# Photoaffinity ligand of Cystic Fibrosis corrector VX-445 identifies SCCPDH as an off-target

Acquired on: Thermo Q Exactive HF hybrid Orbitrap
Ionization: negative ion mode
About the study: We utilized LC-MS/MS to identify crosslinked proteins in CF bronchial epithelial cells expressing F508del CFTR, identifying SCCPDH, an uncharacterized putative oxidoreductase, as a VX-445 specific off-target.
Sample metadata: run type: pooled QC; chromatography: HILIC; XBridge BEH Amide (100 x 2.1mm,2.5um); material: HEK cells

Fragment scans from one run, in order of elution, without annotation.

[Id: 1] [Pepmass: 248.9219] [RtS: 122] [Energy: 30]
No.,Peak m/z,relative abundance
1,61.9882,100
2,84.9387,10
3,99.9261,44
4,115.9200,24
5,116.9285,15
6,158.9380,26
7,182.9852,12
8,186.9058,16
9,188.9966,13
10,202.9286,12
11,206.1004,19
12,228.9895,33
13,246.2757,10

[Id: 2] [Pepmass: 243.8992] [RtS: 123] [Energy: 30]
No.,Peak m/z,relative abundance
1,61.9881,100
2,151.9131,2
3,197.9061,34
4,243.8994,35

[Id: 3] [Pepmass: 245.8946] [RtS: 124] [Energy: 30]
No.,Peak m/z,relative abundance
1,61.9882,100
2,153.9079,2
3,199.9013,32
4,245.8947,37

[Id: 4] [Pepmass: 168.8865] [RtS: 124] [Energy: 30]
No.,Peak m/z,relative abundance
1,61.9882,12
2,122.8935,100
3,150.9884,6

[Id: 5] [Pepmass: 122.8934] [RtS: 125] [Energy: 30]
No.,Peak m/z,relative abundance
1,60.1627,23
2,78.8090,26
3,86.6414,26
4,122.8937,100

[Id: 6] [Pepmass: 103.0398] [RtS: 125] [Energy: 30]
No.,Peak m/z,relative abundance
1,57.0344,100
2,60.6070,17
3,69.8875,14
4,78.7869,16
5,79.1328,17
6,82.1437,16
7,85.4162,14
8,87.4416,17
9,95.3549,20
10,103.0399,58

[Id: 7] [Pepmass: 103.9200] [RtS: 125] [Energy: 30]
No.,Peak m/z,relative abundance
1,51.9803,9
2,65.0634,9
3,97.0538,10
4,103.9197,100

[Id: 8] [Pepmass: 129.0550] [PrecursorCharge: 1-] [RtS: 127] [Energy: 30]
No.,Peak m/z,relative abundance
1,69.6730,100

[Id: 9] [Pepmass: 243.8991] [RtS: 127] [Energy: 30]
No.,Peak m/z,relative abundance
1,61.9882,100
2,62.9513,2
3,71.0138,3
4,151.9134,3
5,172.0781,34
6,197.9060,37
7,200.1097,6
8,211.9384,2
9,211.9605,3
10,226.0888,6
11,243.8997,42

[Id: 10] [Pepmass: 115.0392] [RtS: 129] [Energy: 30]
No.,Peak m/z,relative abundance
1,51.3221,94
2,65.0487,100

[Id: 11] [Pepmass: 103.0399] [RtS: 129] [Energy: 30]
No.,Peak m/z,relative abundance
1,57.0342,100
2,87.0523,8
3,94.2867,9
4,97.5346,9
5,103.0395,44

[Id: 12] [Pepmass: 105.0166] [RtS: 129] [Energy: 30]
No.,Peak m/z,relative abundance
1,69.7206,89
2,99.3112,100
3,99.3189,83

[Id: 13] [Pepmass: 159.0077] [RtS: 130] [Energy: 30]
No.,Peak m/z,relative abundance
1,56.8985,2
2,62.0673,3
3,68.9959,7
4,87.0068,6
5,92.9956,10
6,119.8481,2
7,131.0129,100
8,159.0084,11

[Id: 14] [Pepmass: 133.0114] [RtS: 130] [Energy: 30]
No.,Peak m/z,relative abundance
1,53.3894,4
2,63.2099,4
3,79.1704,5
4,80.9651,100
5,133.0085,5

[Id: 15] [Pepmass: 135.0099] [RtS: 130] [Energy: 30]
No.,Peak m/z,relative abundance
1,80.9650,100

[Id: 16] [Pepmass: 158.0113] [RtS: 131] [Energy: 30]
No.,Peak m/z,relative abundance
1,87.0062,3
2,104.0206,4
3,105.0161,3
4,130.0165,100
5,131.0131,41
6,133.1520,3
7,158.0112,12

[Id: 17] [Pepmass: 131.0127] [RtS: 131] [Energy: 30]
No.,Peak m/z,relative abundance
1,66.1446,49
2,66.8209,51
3,83.3432,43
4,102.0918,50
5,131.0128,100

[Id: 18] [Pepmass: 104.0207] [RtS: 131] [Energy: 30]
No.,Peak m/z,relative abundance
1,62.0153,100
2,92.2876,91

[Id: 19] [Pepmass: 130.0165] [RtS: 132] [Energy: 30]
No.,Peak m/z,relative abundance
1,50.0786,92
2,75.2069,100
3,81.1124,100

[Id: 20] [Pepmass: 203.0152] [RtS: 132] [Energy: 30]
No.,Peak m/z,relative abundance
1,115.0394,5
2,116.9949,7
3,129.0199,46
4,130.0163,32
5,141.0357,14
6,148.0275,3
7,154.9924,4
8,157.0152,100
9,158.0114,72
10,161.2006,2
11,182.9877,7
12,203.0158,3

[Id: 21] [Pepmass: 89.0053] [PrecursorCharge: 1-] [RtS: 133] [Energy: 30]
No.,Peak m/z,relative abundance
1,52.9162,88
2,57.9313,72
3,60.9915,77
4,64.0928,87
5,69.0297,70
6,70.0637,91
7,70.0680,76
8,74.9394,74
9,81.9288,83
10,83.9508,100
11,84.0750,74
12,86.9063,75
13,87.0093,97

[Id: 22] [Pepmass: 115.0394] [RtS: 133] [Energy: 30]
No.,Peak m/z,relative abundance
1,53.8225,45
2,55.5856,46
3,87.0463,45
4,102.5433,46
5,103.4578,51
6,115.0394,100

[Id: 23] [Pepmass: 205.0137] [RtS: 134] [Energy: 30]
No.,Peak m/z,relative abundance
1,131.0130,43
2,149.0234,2
3,159.0080,100
4,161.0234,2
5,205.0129,3

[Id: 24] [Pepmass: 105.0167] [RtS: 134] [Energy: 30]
No.,Peak m/z,relative abundance
1,78.9779,100

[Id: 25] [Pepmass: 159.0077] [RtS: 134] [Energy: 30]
No.,Peak m/z,relative abundance
1,68.9956,3
2,87.0067,5
3,92.9957,3
4,105.0167,3
5,131.0126,100
6,159.0076,11

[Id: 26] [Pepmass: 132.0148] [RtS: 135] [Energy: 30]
No.,Peak m/z,relative abundance
1,56.0027,100
2,58.6935,82
3,62.6510,75
4,64.5037,79
5,75.5993,77
6,77.6968,95
7,86.2588,93

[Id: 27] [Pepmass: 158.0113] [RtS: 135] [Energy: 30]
No.,Peak m/z,relative abundance
1,86.0102,3
2,87.0066,2
3,104.0204,2
4,130.0165,100
5,131.0130,35
6,158.0112,11

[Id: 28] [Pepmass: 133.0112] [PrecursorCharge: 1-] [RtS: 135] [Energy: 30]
No.,Peak m/z,relative abundance
1,80.9651,100
2,110.9610,6
3,133.0085,10

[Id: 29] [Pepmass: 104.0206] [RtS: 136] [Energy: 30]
No.,Peak m/z,relative abundance
1,58.6596,98
2,59.5446,100
3,69.5875,96
4,82.5774,100

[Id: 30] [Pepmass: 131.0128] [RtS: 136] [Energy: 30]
No.,Peak m/z,relative abundance
1,71.0323,65
2,97.3556,65
3,102.0231,64
4,131.0128,100

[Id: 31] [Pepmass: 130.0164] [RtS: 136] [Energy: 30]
No.,Peak m/z,relative abundance
1,70.5969,65
2,72.3676,59
3,92.8913,59
4,130.0160,100

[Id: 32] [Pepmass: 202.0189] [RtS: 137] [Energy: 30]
No.,Peak m/z,relative abundance
1,53.9502,15
2,115.0387,27
3,128.0240,50
4,135.0535,19
5,140.0400,42
6,141.0359,41
7,156.0176,100
8,157.0161,26

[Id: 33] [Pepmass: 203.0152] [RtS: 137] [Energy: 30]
No.,Peak m/z,relative abundance
1,115.0397,3
2,116.9948,4
3,129.0201,44
4,130.0162,30
5,141.0357,15
6,147.0306,3
7,154.9918,2
8,157.0152,100
9,158.0113,65
10,175.0198,3
11,182.9870,8

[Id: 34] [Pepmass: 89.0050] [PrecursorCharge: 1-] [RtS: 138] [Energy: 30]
No.,Peak m/z,relative abundance
1,53.1637,96
2,53.2029,93
3,62.7091,100
4,68.4746,89

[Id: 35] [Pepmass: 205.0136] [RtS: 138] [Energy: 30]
No.,Peak m/z,relative abundance
1,131.0128,46
2,149.0232,2
3,159.0077,100
4,205.0128,2

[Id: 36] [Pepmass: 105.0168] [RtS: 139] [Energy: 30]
No.,Peak m/z,relative abundance
1,50.4001,73
2,73.6519,100
3,76.2336,78
4,89.9365,89
5,102.4040,77

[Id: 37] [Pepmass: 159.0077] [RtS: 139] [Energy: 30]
No.,Peak m/z,relative abundance
1,68.9956,2
2,87.0064,5
3,92.9954,4
4,105.0166,3
5,131.0127,100
6,159.0078,13

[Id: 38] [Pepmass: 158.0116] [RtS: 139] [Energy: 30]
No.,Peak m/z,relative abundance
1,86.0105,3
2,87.0068,4
3,130.0166,100
4,131.0129,39
5,158.0115,14

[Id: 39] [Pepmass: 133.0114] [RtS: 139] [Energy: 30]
No.,Peak m/z,relative abundance
1,52.9619,13
2,80.9652,100
3,133.0086,18

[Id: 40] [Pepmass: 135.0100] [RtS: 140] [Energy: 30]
No.,Peak m/z,relative abundance
1,60.2715,76
2,65.1889,78
3,66.3103,81
4,76.4814,88
5,80.9652,100
6,101.1984,78
7,121.3051,85
8,129.6568,88

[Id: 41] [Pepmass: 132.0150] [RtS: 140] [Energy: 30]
No.,Peak m/z,relative abundance
1,63.8873,93
2,84.1188,100
3,106.8554,98

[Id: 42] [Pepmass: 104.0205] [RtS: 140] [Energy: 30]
No.,Peak m/z,relative abundance
1,66.8356,94
2,79.7305,100

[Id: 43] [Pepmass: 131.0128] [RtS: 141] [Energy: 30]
No.,Peak m/z,relative abundance
1,50.0924,57
2,50.6153,55
3,54.5904,47
4,58.3957,54
5,60.2179,49
6,61.6654,53
7,91.2874,60
8,113.9941,63
9,131.0127,100

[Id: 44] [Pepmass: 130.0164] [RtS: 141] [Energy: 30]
No.,Peak m/z,relative abundance
1,59.9379,92
2,80.9163,100
3,83.4143,91
4,87.3987,95

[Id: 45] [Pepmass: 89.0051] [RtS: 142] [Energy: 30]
No.,Peak m/z,relative abundance
1,85.2285,100

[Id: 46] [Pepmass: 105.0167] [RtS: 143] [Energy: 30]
No.,Peak m/z,relative abundance
1,51.0410,96
2,55.2508,100

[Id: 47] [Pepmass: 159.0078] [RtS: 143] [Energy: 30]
No.,Peak m/z,relative abundance
1,68.9957,5
2,82.9280,3
3,87.0062,4
4,92.9955,8
5,105.0166,3
6,116.9277,4
7,131.0127,100
8,159.0075,12

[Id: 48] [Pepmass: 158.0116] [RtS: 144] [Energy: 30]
No.,Peak m/z,relative abundance
1,90.9360,4
2,130.0163,100
3,131.0125,39
4,158.0114,10

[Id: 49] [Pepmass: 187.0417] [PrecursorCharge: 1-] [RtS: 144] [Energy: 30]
No.,Peak m/z,relative abundance
1,68.9272,4
2,92.9956,7
3,99.9257,7
4,115.0198,55
5,115.9193,4
6,116.9948,18
7,123.8804,4
8,141.8672,9
9,166.9923,16
10,187.0415,100

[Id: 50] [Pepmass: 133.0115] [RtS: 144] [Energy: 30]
No.,Peak m/z,relative abundance
1,80.9651,95
2,88.0684,79
3,125.0384,100
4,133.0095,100

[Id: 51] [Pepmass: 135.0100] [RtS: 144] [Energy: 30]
No.,Peak m/z,relative abundance
1,65.2642,99
2,72.5584,93
3,97.9306,100
4,105.5497,97
